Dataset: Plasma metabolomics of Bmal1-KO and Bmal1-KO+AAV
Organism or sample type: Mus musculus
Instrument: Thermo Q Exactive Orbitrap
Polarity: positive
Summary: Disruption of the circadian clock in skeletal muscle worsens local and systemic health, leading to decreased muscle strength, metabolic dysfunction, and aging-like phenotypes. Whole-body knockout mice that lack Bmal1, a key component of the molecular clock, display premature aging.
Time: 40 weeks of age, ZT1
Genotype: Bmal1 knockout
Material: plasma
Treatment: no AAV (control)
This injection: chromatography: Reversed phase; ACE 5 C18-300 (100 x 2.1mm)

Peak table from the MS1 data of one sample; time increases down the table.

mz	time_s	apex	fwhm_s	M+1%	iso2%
228.097	140	4.7e5	5	-	-
71.050	140	1.2e5	26	-	-
266.053	140	7.2e5	5	-	-
127.076	141	1.1e5	1	-	-
251.083	141	1.9e5	5	-	-
367.158	141	7.9e5	5	-	-
477.169	141	7.9e5	4	23	-
235.169	141	1.5e5	83	-	-
212.052	141	1.2e5	5	-	-
86.076	141	2.3e5	2	-	-
201.086	141	1.5e5	3	-	-
81.521	141	1.0e5	3	-	-
190.070	142	3.1e5	4	-	-
130.050	142	1.4e5	5	-	-
139.963	142	1.3e5	8	-	-
115.112	142	2.0e5	96	-	-
218.112	142	1.7e5	4	-	-
129.020	142	1.1e5	4	-	-
116.071	142	3.5e5	5	-	-
90.055	142	2.7e5	2	-	-
145.954	142	1.1e5	7	-	-
190.118	143	1.6e5	5	-	-
204.122	143	1.3e5	5	-	-
132.066	143	7.1e5	3	7	-
114.055	143	1.8e5	5	-	-
90.055	143	3.9e5	3	-	-
240.095	143	1.3e5	4	-	-
145.049	143	1.1e5	15	-	-
149.018	144	1.6e5	2	-	-
204.979	144	2.4e5	3	-	-
113.031	144	1.7e5	3	-	-
171.062	144	1.1e5	3	-	-
105.049	144	9.4e5	3	5	-
145.041	144	2.1e5	3	-	-
104.042	144	3.9e5	3	-	-
224.110	145	1.0e5	4	-	-
167.028	145	1.3e5	3	-	-
156.980	146	1.8e5	5	-	-
188.997	146	1.0e5	5	-	-
138.007	146	6.1e5	4	-	-
169.122	146	1.1e5	15	-	-
73.029	146	8.4e5	4	5	-
407.997	146	6.0e5	3	21	4
379.044	146	2.2e5	3	-	-
120.021	146	2.1e5	4	-	-
197.020	146	1.7e5	3	-	-
187.008	146	1.7e5	5	-	-
147.514	146	1.3e5	4	-	-
162.997	147	7.5e5	5	5	-
290.979	147	6.7e5	3	10	19
84.081	147	6.5e5	43	7	-
393.033	147	5.2e5	3	11	-
259.029	147	5.0e5	3	20	-
108.513	147	4.6e5	5	-	-
213.979	147	3.5e5	5	8	28
307.981	147	3.5e5	3	11	-
279.028	147	3.4e5	4	10	55
174.991	147	2.7e5	5	-	-
207.007	147	2.7e5	5	-	-
218.958	147	2.5e5	5	-	-
235.961	147	2.4e5	5	-	-
207.966	147	2.2e5	5	-	-
179.013	147	1.9e5	5	-	-
377.055	147	1.6e5	3	27	-
217.950	147	1.5e5	5	-	-
297.039	147	1.4e5	3	-	-
289.970	147	1.2e5	4	-	-
298.987	147	1.0e5	3	-	-
117.518	147	6.7e5	5	-	-
129.026	147	2.0e5	5	-	-
142.019	147	3.4e5	4	18	-
203.052	147	1.6e5	14	-	-
181.008	147	1.2e5	5	-	-
205.019	148	1.0e5	4	-	-
190.031	148	1.7e5	3	-	-
189.069	148	6.9e5	4	-	-
277.000	148	2.8e5	6	12	24
394.017	148	1.6e5	5	30	-
131.018	148	1.6e5	6	-	-
211.050	148	1.5e5	4	-	-
140.023	149	8.6e5	3	-	-
261.028	149	3.9e5	4	9	-
245.050	149	1.8e5	4	18	-
270.094	149	1.1e5	4	-	-
142.038	149	1.3e5	3	-	-
380.038	149	1.1e5	2	33	-
183.041	149	2.1e5	3	15	-
173.029	150	1.7e5	4	-	-
183.051	150	1.1e5	4	-	-
133.033	150	6.4e5	3	-	-
105.055	150	5.3e5	4	5	-
204.979	150	4.7e5	4	6	15
176.051	150	2.4e5	2	15	-
193.028	150	2.0e5	4	-	-
263.021	150	1.4e5	3	-	-
165.033	150	1.2e5	4	-	-
247.049	150	1.2e5	3	-	-
110.528	150	4.0e5	4	-	-
149.018	150	4.0e5	3	-	-
189.007	150	2.8e5	4	-	-
